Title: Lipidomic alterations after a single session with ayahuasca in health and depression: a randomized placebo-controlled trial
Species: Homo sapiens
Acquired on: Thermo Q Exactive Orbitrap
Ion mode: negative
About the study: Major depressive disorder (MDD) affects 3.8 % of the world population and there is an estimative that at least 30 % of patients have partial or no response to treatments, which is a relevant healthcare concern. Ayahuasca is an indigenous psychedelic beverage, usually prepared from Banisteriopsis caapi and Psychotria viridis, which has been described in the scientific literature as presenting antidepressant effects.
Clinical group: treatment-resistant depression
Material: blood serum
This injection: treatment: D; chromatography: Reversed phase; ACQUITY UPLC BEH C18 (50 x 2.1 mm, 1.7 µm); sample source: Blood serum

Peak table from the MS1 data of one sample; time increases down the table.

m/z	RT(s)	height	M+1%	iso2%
433.2444	813	2.2e5	-	-
287.1136	813	1.9e5	-	-
379.1531	813	1.6e5	-	-
264.9461	814	4.2e5	-	-
375.2021	814	2.4e5	-	-
429.2126	814	2.3e5	-	-
531.2802	814	1.7e5	-	-
415.1738	814	1.6e5	-	-
691.9730	815	2.4e5	-	-
533.2954	815	1.7e5	-	-
241.1445	815	1.7e5	-	-
417.2492	815	1.6e5	-	-
217.0897	816	4.7e5	-	-
467.3126	816	4.5e5	-	-
473.2753	816	4.0e5	-	-
202.9967	816	3.5e5	-	-
216.9857	816	3.1e5	-	-
487.2549	816	2.4e5	-	-
515.3225	816	2.1e5	-	-
347.1712	816	2.0e5	-	-
359.2078	816	2.0e5	-	-
218.0005	816	2.0e5	-	-
343.1761	816	1.9e5	-	-
150.9886	816	1.6e5	-	-
385.2231	816	1.6e5	-	-
580.2963	816	1.5e5	-	-
367.1527	816	1.4e5	-	-
436.1820	816	1.3e5	-	-
433.2079	816	2.2e5	-	-
125.8999	816	2.1e5	-	-
230.0278	816	2.0e5	-	-
529.2638	816	1.4e5	-	-
231.9785	816	1.3e5	-	-
399.2386	816	1.2e5	-	-
141.0227	817	3.8e5	-	-
159.0148	817	1.9e5	-	-
129.9757	817	1.8e5	-	-
415.1967	817	1.6e5	-	-
361.2230	817	1.5e5	-	-
493.2654	817	1.3e5	-	-
